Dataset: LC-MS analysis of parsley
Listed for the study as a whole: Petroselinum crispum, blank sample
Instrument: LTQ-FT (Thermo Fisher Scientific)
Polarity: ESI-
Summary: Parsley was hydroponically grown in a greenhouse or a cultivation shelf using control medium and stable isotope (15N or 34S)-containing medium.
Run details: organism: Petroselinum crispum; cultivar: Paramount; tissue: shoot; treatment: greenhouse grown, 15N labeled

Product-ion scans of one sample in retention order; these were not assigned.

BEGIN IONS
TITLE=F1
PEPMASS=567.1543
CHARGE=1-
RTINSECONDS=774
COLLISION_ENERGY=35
325.0233 55
326.0735 2
405.1890 9
503.2291 100
END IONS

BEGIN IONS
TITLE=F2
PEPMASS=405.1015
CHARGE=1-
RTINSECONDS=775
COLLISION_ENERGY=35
143.1481 19
317.2262 18
343.3369 12
370.9706 100
389.0248 13
END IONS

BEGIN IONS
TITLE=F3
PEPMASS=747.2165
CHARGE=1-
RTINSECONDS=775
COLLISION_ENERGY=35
470.9011 100
627.5236 12
END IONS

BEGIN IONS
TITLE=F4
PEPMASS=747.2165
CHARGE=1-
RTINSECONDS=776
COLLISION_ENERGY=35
703.7626 100
END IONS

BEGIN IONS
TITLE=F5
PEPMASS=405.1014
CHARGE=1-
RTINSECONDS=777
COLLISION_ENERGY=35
386.4435 100
END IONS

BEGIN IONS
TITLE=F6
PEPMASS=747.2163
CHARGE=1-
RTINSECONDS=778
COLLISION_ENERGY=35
645.3599 100
END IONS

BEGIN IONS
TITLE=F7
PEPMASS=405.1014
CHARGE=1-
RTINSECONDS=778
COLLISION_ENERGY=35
243.1454 25
341.1118 100
END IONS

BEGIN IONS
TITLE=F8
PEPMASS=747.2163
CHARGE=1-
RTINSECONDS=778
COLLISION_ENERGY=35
406.9849 100
END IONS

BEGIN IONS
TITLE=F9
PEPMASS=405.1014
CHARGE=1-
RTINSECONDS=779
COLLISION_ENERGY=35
341.1971 100
END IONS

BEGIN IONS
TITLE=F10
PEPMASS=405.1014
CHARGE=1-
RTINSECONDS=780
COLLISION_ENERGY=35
224.9245 15
243.1189 100
341.2476 32
END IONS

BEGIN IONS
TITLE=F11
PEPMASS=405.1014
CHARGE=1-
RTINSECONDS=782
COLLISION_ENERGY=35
341.0099 100
END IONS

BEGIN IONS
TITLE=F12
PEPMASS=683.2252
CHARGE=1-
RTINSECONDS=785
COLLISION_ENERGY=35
341.2196 100
END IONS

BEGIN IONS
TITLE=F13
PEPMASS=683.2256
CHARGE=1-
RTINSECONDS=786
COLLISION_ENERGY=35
341.1770 100
END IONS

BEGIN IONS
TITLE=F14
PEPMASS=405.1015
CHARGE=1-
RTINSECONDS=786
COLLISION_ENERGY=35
342.3836 100
END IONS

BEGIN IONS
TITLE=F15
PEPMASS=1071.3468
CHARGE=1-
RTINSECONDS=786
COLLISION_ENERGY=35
383.3392 100
END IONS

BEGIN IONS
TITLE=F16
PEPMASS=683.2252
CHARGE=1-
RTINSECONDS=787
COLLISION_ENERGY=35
341.2012 100
END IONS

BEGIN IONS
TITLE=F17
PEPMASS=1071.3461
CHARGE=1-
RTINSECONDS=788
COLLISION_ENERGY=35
376.2551 100
END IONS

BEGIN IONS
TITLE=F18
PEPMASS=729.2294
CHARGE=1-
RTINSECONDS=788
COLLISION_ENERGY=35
712.2906 100
END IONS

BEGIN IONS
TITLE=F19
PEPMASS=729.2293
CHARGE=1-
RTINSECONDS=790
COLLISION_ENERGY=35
712.1194 100
END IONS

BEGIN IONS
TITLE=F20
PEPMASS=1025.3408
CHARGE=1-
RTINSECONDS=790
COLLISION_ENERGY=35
831.3511 100
END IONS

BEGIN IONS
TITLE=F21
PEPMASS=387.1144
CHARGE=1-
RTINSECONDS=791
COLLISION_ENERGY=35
341.1230 13
342.2015 100
END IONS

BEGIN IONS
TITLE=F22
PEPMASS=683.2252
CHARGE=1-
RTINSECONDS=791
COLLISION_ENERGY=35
341.1271 100
342.1889 66
END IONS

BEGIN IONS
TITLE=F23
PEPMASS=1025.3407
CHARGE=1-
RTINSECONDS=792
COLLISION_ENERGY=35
830.9694 100
END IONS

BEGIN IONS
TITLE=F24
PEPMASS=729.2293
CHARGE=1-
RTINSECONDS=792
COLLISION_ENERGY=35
712.0634 100
END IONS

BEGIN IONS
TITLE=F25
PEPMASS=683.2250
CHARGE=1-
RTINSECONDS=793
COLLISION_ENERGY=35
341.1617 100
342.1222 54
END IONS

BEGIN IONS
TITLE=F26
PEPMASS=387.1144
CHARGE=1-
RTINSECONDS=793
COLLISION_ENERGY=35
341.3095 21
342.0593 100
END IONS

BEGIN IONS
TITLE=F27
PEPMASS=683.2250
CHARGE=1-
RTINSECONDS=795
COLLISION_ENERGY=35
341.0555 100
342.2023 67
END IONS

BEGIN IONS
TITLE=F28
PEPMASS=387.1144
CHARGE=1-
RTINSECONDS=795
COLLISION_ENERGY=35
341.2849 10
342.1985 100
END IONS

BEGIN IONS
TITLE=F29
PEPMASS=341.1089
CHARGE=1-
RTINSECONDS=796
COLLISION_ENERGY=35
112.9220 21
113.8846 10
116.1079 2
116.8896 3
119.9729 15
124.9252 8
126.0110 2
130.8746 18
132.0022 7
143.0481 62
144.1733 8
149.0514 3
149.8777 2
160.9505 16
162.0259 7
179.0343 100
180.0951 57
222.2676 3
282.0959 2
END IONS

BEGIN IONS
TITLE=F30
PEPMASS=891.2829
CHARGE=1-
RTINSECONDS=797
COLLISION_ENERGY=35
385.2242 37
587.0984 100
759.8372 71
871.9758 68
END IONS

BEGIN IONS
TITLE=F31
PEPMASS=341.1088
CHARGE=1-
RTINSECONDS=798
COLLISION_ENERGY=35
100.9686 8
106.8672 2
113.0110 19
114.0776 14
119.0594 22
119.9070 7
125.1002 4
130.9855 4
131.8958 7
142.9690 19
144.0801 24
160.9350 20
161.9802 12
178.9961 100
180.0330 75
282.1235 3
300.0718 3
END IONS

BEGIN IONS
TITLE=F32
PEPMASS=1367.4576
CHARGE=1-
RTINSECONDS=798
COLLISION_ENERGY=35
1106.8215 16
1206.8568 100
END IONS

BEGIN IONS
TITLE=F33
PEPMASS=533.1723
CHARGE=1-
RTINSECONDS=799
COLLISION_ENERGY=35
190.9968 100
END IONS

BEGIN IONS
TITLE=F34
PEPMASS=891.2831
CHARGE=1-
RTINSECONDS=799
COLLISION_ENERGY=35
401.0378 28
485.1902 89
502.6507 29
605.1448 100
871.5392 28
END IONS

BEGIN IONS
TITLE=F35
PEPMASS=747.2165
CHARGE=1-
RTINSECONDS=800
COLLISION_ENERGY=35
557.0730 100
659.0067 48
END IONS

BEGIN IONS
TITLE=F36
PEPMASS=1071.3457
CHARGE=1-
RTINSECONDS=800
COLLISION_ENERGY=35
1052.8937 100
END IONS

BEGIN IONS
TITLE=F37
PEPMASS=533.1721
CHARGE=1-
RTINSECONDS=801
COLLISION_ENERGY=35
191.0759 100
END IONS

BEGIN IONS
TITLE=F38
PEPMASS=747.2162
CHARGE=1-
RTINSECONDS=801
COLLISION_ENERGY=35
304.3113 100
END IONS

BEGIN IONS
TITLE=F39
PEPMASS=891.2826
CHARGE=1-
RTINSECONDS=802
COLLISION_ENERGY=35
526.4474 34
604.9775 100
677.6850 43
707.4624 81
717.0189 67
778.1537 90
827.4521 54
END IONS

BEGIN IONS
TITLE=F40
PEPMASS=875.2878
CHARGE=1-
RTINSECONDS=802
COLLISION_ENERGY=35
371.0083 41
645.2869 100
773.2359 63
END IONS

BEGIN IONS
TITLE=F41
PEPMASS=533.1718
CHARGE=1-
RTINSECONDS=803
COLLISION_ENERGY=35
191.0080 100
END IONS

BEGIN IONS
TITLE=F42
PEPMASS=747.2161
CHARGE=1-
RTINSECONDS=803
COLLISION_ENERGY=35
393.1326 100
555.4063 62
END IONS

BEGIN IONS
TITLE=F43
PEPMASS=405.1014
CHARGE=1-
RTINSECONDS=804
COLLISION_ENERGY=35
191.1968 100
243.1955 7
298.9433 5
341.1767 18
387.2997 16
END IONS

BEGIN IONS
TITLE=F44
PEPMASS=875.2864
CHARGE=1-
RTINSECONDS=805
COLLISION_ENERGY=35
811.1080 100
END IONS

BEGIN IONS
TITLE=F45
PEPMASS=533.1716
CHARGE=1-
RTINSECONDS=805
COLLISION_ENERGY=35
191.0132 100
END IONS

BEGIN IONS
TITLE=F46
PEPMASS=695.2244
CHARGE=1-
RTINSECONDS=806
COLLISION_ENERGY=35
323.1042 2
341.2224 2
353.1981 41
503.2539 100
505.5383 2
591.4612 2
665.5542 1
END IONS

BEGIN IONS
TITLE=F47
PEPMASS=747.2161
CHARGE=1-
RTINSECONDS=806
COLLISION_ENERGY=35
375.0466 18
465.2623 15
503.4440 12
555.2899 100
703.0361 65
END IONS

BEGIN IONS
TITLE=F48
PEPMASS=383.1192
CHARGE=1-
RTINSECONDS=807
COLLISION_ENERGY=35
190.9902 100
END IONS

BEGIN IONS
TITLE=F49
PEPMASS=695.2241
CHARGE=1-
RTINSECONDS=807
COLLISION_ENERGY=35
323.1699 3
353.2109 12
503.2393 100
END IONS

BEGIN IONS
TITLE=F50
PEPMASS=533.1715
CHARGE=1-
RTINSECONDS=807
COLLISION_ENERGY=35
191.0291 100
END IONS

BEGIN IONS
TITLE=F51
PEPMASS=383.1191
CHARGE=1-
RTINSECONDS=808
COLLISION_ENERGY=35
191.0282 100
END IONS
